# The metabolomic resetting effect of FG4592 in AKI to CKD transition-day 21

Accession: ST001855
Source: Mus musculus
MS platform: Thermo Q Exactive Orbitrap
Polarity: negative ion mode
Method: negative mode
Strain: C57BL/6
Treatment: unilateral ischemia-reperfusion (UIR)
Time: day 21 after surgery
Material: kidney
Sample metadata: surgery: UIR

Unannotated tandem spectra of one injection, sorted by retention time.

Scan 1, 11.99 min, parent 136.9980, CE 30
93.0331	100
109.0030	71
93.0441	18
99.9244	12
65.9967	9
94.0282	8
80.9634	6
94.0363	5

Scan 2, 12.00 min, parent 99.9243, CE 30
99.9244	100
73.0280	9
57.0331	7
71.0123	6
59.0123	6

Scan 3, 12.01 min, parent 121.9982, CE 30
94.0284	100
61.9868	23
95.0125	20
65.9972	14
121.9987	10
66.0333	7
94.9790	4
67.0285	3
67.0001	3

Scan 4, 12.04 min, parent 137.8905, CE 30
137.8905	100
93.0331	50
109.0031	41
94.0285	11
99.9245	8
93.0440	8
65.9968	6
94.0362	6
95.0233	4
110.0062	4

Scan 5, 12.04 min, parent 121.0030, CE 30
94.0283	100
65.9970	61
61.9868	54
121.0033	18
66.0332	5
93.0329	5

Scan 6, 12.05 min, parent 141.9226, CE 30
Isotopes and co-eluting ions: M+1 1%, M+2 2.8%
99.9243	100
141.9226	12
109.9326	11
100.9244	7

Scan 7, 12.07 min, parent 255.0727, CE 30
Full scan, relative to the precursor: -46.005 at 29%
219.8456	100
54.0605	12

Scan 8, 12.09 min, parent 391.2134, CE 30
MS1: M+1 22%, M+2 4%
61.9865	100
321.9881	90
109.9961	87
94.9791	69
304.2505	66
139.1277	63

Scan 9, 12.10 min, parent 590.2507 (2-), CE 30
113.0231	100
581.2451	93
781.3857	76
581.7462	71
961.4504	52
85.0280	44
943.4388	42
782.3878	38
101.0228	30
471.2155	28

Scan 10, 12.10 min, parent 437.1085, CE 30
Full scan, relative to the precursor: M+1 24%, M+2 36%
61.9868	100
269.0339	54
80.9631	15
322.7419	13
280.1996	12
84.0176	9

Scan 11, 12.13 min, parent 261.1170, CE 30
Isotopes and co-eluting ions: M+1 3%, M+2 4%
96.9586	100
261.1168	26

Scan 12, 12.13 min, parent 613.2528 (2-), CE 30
581.2456	100
581.7441	71
781.3835	46
113.0227	45
471.2155	44
1181.4987	37
961.4413	36
943.4348	29
92.6706	29
116.9268	18

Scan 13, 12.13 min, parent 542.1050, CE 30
61.9869	100
256.2366	43
255.2334	30
257.2393	8

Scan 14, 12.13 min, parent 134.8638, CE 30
92.0239	100
99.9242	38
134.8660	38

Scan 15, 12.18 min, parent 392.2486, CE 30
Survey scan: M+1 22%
392.2483	100
347.0121	8
130.0859	4
139.0624	1
105.0315	1
124.0065	1
269.8928	1
121.0181	1
103.1413	1
61.9865	1

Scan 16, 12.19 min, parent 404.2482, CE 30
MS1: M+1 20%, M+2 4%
404.2482	100
226.9866	23
269.0344	19
244.9973	2
359.0834	2
61.9864	2
343.0528	2
271.0299	1
124.0058	1
287.0437	1

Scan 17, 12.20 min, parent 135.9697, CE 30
135.9698	100
93.0331	51
92.0240	37
109.0029	28
99.9244	10
92.0492	9
80.9638	7
108.0439	4
65.9968	2
94.0282	2

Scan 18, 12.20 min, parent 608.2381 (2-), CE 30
1181.5062	100
1182.5123	53
92.6715	17
1183.5087	13
96.9580	3
977.6132	3
131.2844	3
899.2220	3
290.3737	3
538.9422	3

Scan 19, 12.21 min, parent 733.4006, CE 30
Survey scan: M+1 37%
629.3546	100
599.3431	73
659.3636	72
611.3427	31
703.3917	15
569.3322	15
641.3493	15
397.2820	15
257.0892	12
83.0485	11

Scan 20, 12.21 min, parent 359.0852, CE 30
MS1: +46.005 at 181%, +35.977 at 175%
226.9868	100
269.0346	84
344.0533	19
208.9763	14
270.0361	12
251.0245	10
227.9869	8
323.2054	4
227.0091	3
244.9978	3

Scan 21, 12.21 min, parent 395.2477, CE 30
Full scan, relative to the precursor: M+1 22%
395.2481	100
61.9868	10
94.9794	5
116.9268	3
226.9866	1
79.9557	1
269.0331	1
377.2374	1

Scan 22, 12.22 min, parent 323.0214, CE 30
154.9464	100
305.0436	52
103.9237	44

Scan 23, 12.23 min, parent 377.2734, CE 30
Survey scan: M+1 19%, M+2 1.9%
116.9271	100
94.9789	100
277.9184	69
272.1938	62
230.9296	61
56.9908	60

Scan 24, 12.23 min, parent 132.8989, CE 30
132.8990	100
115.9194	81
116.9195	6
115.0022	5
90.0082	5
107.0348	5
71.0122	3
99.9240	2
75.0071	2

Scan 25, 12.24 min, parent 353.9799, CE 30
353.9800	100
87.9989	18
137.9956	7
61.9866	3
308.9056	3
88.0388	2
100.0531	1

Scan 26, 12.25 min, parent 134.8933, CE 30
134.8934	100
92.0239	4
99.9243	1

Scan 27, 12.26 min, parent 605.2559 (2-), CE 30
1165.5110	100
1166.5176	68
1167.5105	13
779.5444	3
129.5069	3
1166.2605	3
92.6742	3
129.6188	3
259.4244	3
888.4304	3

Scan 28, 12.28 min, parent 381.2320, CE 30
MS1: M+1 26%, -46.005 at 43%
381.2325	100
61.9866	2
200.0994	1
370.7113	1
330.9015	1
116.9274	1
350.2474	1
67.9152	1

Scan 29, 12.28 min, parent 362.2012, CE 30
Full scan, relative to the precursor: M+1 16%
362.2016	100
61.9868	12
228.9839	2
345.0544	2

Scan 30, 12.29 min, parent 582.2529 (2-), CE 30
494.2176	100
494.7197	51
989.4410	38
113.0228	37
827.3836	32
85.0276	18
990.4505	18
765.3927	13
495.2246	13
116.9269	12

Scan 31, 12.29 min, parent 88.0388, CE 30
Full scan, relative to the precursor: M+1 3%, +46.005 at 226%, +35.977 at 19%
88.0389	100
59.0124	7
71.0120	3
61.0102	1

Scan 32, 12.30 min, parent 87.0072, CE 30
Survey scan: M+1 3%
87.0073	100
59.0120	12
59.9837	4

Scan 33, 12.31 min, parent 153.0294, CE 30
120.8955	100
109.0282	39
126.0183	39
121.8957	13
123.0437	12
108.0439	10
153.0293	10
124.0386	9
109.0389	8
82.0282	7

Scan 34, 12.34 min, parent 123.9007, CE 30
94.0284	100
123.9008	91
96.0440	23
95.0124	14
66.0333	12
80.0488	7
68.9966	3
95.0316	3
81.0326	3
81.0442	3

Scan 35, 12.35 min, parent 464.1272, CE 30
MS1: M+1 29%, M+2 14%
61.9868	100
419.0527	2

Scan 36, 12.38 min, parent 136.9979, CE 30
93.0331	100
109.0029	81
93.0441	15
99.9243	14
65.9970	10
94.0280	7

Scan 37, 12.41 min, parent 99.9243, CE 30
99.9244	100
73.0280	8
57.0331	7
59.0124	6
71.0123	5

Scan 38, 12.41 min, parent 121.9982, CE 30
94.0284	100
65.9970	21
95.0124	20
61.9868	20
121.9993	13
94.9789	4
66.0332	2
67.0284	2
79.0281	2

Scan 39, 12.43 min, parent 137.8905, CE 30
137.8906	100
109.0030	39
93.0331	39
94.0280	9
99.9240	9
65.9967	6
93.0441	6
123.0308	2

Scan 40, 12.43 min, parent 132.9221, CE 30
115.9193	100
132.9214	16
116.9197	10
90.0082	7
107.0349	6
115.0023	6
71.0122	5
72.9913	3
99.9242	3
97.9298	2

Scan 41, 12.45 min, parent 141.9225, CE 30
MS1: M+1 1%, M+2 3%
99.9244	100
109.9326	13
141.9226	12
100.9245	7

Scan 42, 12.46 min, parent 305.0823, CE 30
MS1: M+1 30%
305.0824	100
277.0882	20
191.0681	11
108.0199	4
249.0917	2
68.0237	1
93.0328	1
86.0346	1
61.9865	1

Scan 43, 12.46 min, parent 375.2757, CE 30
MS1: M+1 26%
319.5427	100
160.4476	84
172.2643	81
77.1369	63

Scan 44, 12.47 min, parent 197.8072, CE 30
197.8073	100
162.8381	94
181.0055	84
160.8412	38
72.0075	32
125.0150	27
151.0600	19
137.0149	11
162.0546	5
182.0207	4

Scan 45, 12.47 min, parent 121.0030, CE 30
94.0283	100
65.9970	65
61.9868	45
121.0033	28
93.0331	5
70.0281	4
93.0079	4
66.0334	4
118.1132	3
90.9134	3

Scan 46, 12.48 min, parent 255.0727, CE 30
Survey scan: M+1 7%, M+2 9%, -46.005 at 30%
219.8450	100
133.9367	18
200.0644	18

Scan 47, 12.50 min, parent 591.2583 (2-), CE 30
305.2492	100
306.2529	48
530.3292	19
531.3302	12
224.0693	11
113.0227	9
582.2503	6
783.3953	4
85.0278	3
242.0782	3

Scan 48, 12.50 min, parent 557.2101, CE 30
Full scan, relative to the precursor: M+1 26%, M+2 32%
134.8934	100
61.9867	7

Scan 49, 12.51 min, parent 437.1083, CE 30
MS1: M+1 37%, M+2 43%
196.0374	100
140.0107	57
78.9575	45
239.2380	31
269.0345	22
375.2292	11
197.0406	10
61.9866	9
240.2411	9
152.9948	6

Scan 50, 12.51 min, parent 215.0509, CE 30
215.0511	100
177.9027	4
59.0120	2
116.9272	2
173.1178	2
114.9341	2

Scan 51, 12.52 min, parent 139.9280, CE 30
97.9299	100
98.0232	12
99.9246	10
139.9283	9
96.0443	9
107.9381	8
96.0074	5
68.0126	4
70.0281	3
97.0278	2

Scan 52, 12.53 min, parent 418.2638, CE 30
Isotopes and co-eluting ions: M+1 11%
418.2643	100
304.9659	1
347.0110	1
305.3809	1
172.1275	1
227.9826	1
175.8931	1
79.0730	1

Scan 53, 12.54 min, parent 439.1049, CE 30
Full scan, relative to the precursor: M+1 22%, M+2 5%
61.9867	100
269.0346	61
78.9170	15
241.2796	12
60.9031	10
176.8171	10

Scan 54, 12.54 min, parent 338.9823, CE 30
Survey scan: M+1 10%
65.9970	100
338.9831	37
163.1115	2

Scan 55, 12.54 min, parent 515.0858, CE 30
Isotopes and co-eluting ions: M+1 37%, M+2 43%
347.0117	100
348.0118	14
461.1005	13
112.9840	7
462.0982	4
365.0215	2

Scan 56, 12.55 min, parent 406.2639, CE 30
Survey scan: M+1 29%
406.2640	100
226.9862	7
270.0358	6
227.9875	6
269.0349	5
325.2208	4
274.8810	3
228.9844	3
271.0328	2
61.9866	1

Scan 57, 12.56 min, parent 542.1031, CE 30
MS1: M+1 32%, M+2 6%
61.9868	100
256.2372	17
255.2330	12
152.9950	6

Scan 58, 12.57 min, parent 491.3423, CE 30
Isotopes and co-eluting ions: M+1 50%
433.2638	100
434.2653	18
220.8537	3
456.1356	3

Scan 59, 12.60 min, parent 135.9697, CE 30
135.9698	100
109.0030	48
93.0330	38
92.0240	33
99.9244	15
80.9634	8
93.0443	6
92.0489	6
108.0440	5
93.0272	5

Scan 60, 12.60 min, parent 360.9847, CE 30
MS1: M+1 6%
360.9843	100
287.9882	67
325.2207	23
228.9842	20
270.0353	20
271.0318	17
226.9869	8
227.9866	8
95.0034	6
249.9902	6

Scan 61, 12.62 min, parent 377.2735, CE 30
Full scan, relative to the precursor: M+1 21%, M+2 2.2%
61.9867	100
276.9990	28
258.7878	28
299.2752	25

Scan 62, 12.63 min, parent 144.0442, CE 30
115.9194	100
144.0444	42
101.9228	23
99.9244	20
100.9245	11
100.9321	6
100.0757	4
116.9275	4
101.0593	4
101.9287	3

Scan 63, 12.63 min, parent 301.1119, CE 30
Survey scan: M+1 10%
301.1122	100
221.1544	46
222.1577	3
79.9556	3
235.8715	3
197.8898	3

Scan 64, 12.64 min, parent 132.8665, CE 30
115.9193	100
132.8666	35
115.0025	7
116.9195	6
90.0083	5
71.0120	4
107.0348	3
99.9242	2

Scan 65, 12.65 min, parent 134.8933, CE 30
134.8934	100
92.0240	3
99.9244	1

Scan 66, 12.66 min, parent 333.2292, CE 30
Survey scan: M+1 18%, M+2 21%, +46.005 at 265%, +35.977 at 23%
275.1510	100
333.2296	83
154.9462	35
276.1537	12
172.9564	5
271.2068	3
287.0451	3
275.1205	2

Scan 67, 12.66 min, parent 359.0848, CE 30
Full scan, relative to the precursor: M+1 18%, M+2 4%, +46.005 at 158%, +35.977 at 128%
226.9866	100
269.0345	78
270.0361	11
208.9764	10
227.9869	9
210.9554	9
251.0237	7
244.9960	4
323.2063	3
94.9792	3

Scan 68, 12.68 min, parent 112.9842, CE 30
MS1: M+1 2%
68.9943	100
85.0030	12
85.0281	10
112.9846	7
69.0332	4
97.9295	3
70.0281	2
57.0329	2

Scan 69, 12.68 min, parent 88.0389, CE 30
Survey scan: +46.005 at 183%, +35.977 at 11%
88.0389	100
59.0123	5
71.0122	2
86.0121	1

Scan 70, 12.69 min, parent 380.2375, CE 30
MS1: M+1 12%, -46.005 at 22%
333.2292	100
334.2317	67
275.1504	27
335.2286	11
276.1532	10
267.9242	3
61.9866	2
277.1493	2
170.0228	2
300.7632	2

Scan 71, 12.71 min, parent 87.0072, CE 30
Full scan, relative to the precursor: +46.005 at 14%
87.0072	100
59.0122	8
55.9240	3

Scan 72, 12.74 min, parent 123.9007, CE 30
94.0284	100
123.9008	93
96.0441	21
95.0123	16
66.0333	13
82.0281	8
80.0488	7
68.9964	4
122.0232	4
106.0284	3

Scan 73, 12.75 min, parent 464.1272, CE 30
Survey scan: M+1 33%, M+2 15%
61.9869	100

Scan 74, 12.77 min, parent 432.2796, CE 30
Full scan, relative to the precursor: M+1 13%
432.2797	100
152.9941	4
177.9015	1
79.9555	1
242.2278	1
172.0765	1
316.9276	1
59.9040	1

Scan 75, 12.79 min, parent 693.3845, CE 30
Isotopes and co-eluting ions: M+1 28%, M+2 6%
630.3887	100
125.0956	43
201.1126	41
283.2659	38
164.0710	37
283.2418	31
126.0181	29
631.3932	22
127.0499	18
152.9943	15

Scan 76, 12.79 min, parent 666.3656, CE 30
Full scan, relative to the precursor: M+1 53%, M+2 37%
265.1484	100
630.3887	73
333.2299	31
283.2390	28
164.0705	19
126.0178	17
127.0497	16
631.3911	6
110.0234	5
465.3087	5

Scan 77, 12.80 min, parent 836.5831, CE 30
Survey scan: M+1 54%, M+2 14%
327.2333	100
283.2411	71
466.3311	55
448.3189	17
229.1958	15
152.9946	14
283.2657	14
328.2378	10
377.2475	9
467.3328	7

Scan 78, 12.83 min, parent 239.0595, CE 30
223.0282	100
224.0285	12
91.0206	8

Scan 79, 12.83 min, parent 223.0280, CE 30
223.0282	100
59.0122	4
163.0597	1
101.0225	1

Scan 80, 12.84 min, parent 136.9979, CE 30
93.0331	100
109.0029	99
93.0444	15
99.9242	12
65.9967	10
94.0281	8

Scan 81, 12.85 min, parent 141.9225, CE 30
99.9243	100
141.9225	13
109.9325	12
100.9244	7

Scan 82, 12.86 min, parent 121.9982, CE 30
94.0284	100
65.9970	24
95.0123	22
121.9990	17
94.9790	7
95.0235	5
61.9867	3
68.0125	3
66.0332	2

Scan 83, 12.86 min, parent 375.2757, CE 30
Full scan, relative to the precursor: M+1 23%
61.9866	100
308.0005	79
344.5005	78
129.6958	76
233.6567	75
202.0599	75
67.4573	74
132.5174	73
75.1750	71
66.4799	63

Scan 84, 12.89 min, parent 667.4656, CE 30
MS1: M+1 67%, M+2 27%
333.2294	100
275.1506	14
334.2310	13
433.2628	6

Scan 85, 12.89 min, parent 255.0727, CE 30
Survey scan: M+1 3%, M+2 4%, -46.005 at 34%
211.2070	100
167.1173	62
181.0709	57
59.0120	57
204.2388	52
67.0546	46
63.9631	44

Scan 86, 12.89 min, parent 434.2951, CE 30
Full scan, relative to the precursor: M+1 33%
434.2957	100
152.9947	3
61.9864	1
78.9573	1
128.0341	1
318.1648	1

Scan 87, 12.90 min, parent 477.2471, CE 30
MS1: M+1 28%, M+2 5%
74.0055	100
281.2488	88
312.2374	45
151.9833	42
280.2654	40
86.0231	35
152.9949	32
120.0113	22
358.2430	17
324.2553	15

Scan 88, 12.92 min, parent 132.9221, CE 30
115.9193	100
132.9213	12
90.0082	8
116.9194	8
115.0022	7
107.0348	6
71.0120	3

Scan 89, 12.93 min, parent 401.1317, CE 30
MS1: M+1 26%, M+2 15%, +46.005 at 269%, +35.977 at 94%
269.0344	100
251.0231	10
270.0354	9
287.0453	5
238.9876	2

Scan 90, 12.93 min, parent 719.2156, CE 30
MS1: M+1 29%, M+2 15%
180.8993	100
196.8947	97
179.8914	85
116.9267	79
78.9572	75
324.9429	65
236.9252	49
540.1619	22
152.9945	19
244.9756	18

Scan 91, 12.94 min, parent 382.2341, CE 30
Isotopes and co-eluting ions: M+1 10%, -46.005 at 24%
335.2285	100
336.2296	37
277.1485	23
278.1514	8
334.2310	5
333.2301	4
276.1524	2

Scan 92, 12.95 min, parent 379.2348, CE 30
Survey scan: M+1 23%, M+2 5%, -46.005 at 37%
333.2293	100
275.1508	22
334.2313	14
276.1519	2

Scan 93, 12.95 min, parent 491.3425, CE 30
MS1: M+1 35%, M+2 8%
433.2638	100
434.2655	19

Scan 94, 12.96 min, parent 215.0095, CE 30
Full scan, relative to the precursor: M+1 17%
215.0095	100
59.0122	1
88.0394	1
70.9504	1
107.8430	1

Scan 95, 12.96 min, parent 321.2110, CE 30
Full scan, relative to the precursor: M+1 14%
321.2110	100
219.1741	4
79.9560	2
59.0493	1

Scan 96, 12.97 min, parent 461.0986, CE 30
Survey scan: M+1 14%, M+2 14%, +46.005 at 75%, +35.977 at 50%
461.0996	100
329.0006	54
347.0115	23
443.0890	13
310.9927	9
330.0017	6
449.0632	5
116.9272	5
339.7639	4
99.9241	3

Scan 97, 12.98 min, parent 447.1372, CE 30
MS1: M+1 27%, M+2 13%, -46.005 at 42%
269.0345	100
270.0350	9
287.0453	6
401.1307	3

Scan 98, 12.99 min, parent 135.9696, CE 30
135.9698	100
109.0029	64
93.0330	57
92.0238	39
99.9242	16
80.9634	9
92.0487	8
65.9967	7
100.9242	4
65.0127	3

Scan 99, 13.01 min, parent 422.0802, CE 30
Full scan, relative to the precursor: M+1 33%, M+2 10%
61.9868	100

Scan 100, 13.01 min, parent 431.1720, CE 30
145.0606	100
127.0500	73
152.9950	22
177.9028	19
178.9104	18
259.2440	7
125.0712	6
194.9048	5
128.0340	5
58.0282	5

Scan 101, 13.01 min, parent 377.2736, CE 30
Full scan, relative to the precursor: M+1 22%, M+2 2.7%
94.9788	100
243.1604	64
368.2451	63
168.9825	60
138.1188	57
57.9328	53
76.9682	53

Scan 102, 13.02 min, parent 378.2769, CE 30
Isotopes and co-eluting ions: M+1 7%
333.2293	100
275.1506	21

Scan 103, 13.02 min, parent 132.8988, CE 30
132.8989	100
115.9194	93
107.0348	6
90.0084	5
116.9196	5
115.0023	4
71.0121	3
99.9245	2

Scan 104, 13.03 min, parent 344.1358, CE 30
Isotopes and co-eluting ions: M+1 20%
184.0426	100
115.9195	32
298.1309	24
309.2804	9
116.9270	6
152.9949	6
124.1282	5
72.0163	5
105.1151	5
87.8927	4

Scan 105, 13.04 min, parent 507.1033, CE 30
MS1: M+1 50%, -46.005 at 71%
279.2336	100
461.0985	59
462.0999	11
281.2497	7
152.9951	5
347.0131	5
329.0009	4
280.2369	4

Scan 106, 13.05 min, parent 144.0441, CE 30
115.9193	100
144.0444	43
101.9227	22
99.9244	13
100.9244	10
100.9320	6
74.0232	4
101.0592	4
100.0751	4
116.9271	3

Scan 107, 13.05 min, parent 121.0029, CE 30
65.9970	100
94.0283	86
121.0036	30
61.9868	27
70.0280	4
93.0331	3
66.0330	3
82.0509	3
50.9645	2

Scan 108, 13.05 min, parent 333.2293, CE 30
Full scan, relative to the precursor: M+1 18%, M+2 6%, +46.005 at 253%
275.1512	100
333.2294	97
276.1525	11

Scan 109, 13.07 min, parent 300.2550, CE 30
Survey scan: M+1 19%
300.2551	100
254.2497	3
184.0430	2
151.8883	2
208.8160	2
108.0644	2

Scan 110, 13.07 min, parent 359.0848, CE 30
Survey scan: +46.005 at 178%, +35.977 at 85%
226.9866	100
269.0344	75
208.9760	11
227.9863	10
270.0350	10
251.0231	7
323.2060	6
244.9970	6
94.9789	5
210.9548	5

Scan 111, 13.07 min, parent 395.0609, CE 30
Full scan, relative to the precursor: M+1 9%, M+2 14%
61.9869	100
311.1675	12
349.0110	10
350.4044	8
172.9171	8
269.0333	7
166.8355	7
315.0275	6
348.8958	6
74.0525	6

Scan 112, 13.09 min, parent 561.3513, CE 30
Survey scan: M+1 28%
454.3306	100
226.2166	22
281.2500	19
74.0233	19
283.2383	17
383.1220	14
498.3573	11
410.3390	10
200.1402	10
455.3328	10

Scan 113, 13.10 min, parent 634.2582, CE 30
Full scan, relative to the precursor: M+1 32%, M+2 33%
134.8934	100
135.8932	4

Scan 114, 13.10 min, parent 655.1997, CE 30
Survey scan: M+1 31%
236.9262	100
196.8942	97
152.9946	93
179.8914	80
78.9574	69
115.9193	61
180.8995	49
235.9181	48
116.9271	41
172.9538	30

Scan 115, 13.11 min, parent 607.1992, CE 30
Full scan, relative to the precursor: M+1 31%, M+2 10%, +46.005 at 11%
236.9260	100
152.9947	97
196.8941	90
115.9194	74
78.9575	60
116.9271	55
179.8911	54
180.8995	44
235.9182	44
172.9541	40

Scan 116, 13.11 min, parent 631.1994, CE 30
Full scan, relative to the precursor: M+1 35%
236.9261	100
196.8941	87
152.9948	81
78.9574	65
179.8911	62
115.9195	57
180.8995	46
116.9272	43
235.9183	42
172.9541	33

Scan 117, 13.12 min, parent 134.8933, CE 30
134.8934	100
92.0240	4
99.9245	1

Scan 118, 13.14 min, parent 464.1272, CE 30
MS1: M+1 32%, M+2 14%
61.9868	100
196.0374	12
140.0106	6
267.2694	5
78.9575	4
419.0511	3
403.2612	2
